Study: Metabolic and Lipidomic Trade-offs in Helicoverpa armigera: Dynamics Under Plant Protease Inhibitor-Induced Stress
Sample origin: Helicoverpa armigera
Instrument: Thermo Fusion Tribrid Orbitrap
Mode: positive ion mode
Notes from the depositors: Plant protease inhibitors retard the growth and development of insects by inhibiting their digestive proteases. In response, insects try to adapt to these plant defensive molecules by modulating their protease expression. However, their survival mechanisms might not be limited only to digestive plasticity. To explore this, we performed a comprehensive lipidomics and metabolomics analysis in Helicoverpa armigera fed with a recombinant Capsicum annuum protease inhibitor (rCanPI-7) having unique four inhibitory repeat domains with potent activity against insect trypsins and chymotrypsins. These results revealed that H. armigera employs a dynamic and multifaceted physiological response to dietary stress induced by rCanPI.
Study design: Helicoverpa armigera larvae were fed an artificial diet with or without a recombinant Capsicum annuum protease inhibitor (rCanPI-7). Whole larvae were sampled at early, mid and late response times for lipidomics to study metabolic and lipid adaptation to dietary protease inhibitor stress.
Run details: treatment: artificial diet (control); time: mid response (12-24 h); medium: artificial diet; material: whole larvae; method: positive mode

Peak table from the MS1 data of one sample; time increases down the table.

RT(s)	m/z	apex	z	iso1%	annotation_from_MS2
35	354.1271	1.5e6	1	15
36	258.1083	9.6e6	1	9
38	296.0638	5.6e6	1	10
40	277.1028	9.6e6	1	11
42	285.0979	1.7e6	1	17
45	262.2358	2.3e6	1	14
51	552.3262	2.3e6	1	31
53	290.2670	5.7e6	1	18
53	443.3086	2.0e6	1	24
53	271.1382	1.8e6	1	12
54	443.2300	3.7e6	1	30
54	358.2253	1.6e6	1	29
56	425.1334	8.2e6	1	23
56	425.2981	6.4e6	1	26	C23H41N2O5+
56	369.2013	2.4e6	1	28
58	387.1776	8.3e6	1	25
58	502.2880	3.3e6	1	27
58	404.2040	1.8e6	1	24	C22H30NO6+
58	372.2409	1.6e6	1	29
58	353.2274	1.3e6	1	20
60	295.2247	3.4e6	1	19	C18H31O3+
62	536.3312	4.5e6	1	28
62	534.3156	4.4e6	1	27
64	393.2833	2.9e6	1	22
64	376.2568	1.9e6	1	30
64	362.3239	1.7e6	1	16
65	318.2980	4.8e7	1	20
65	274.2826	3.7e6	1	8
65	274.2608	1.6e6	1	28
65	415.2086	1.4e6	1	27
67	274.2722	5.7e8	1	18
67	296.2537	2.2e6	1	16
69	274.2652	4.6e6	1	15
69	274.2634	3.5e6	1	20
69	275.2708	1.7e6	-	-
72	316.2824	1.3e6	1	18
78	425.2982	7.6e6	1	23
78	272.2570	6.9e6	1	17	C16H34NO2+
78	290.2669	3.8e6	1	17
78	407.2877	2.9e6	1	26	FA 18:3 amide of glutamine, C23H38N2O4 [M+H]+
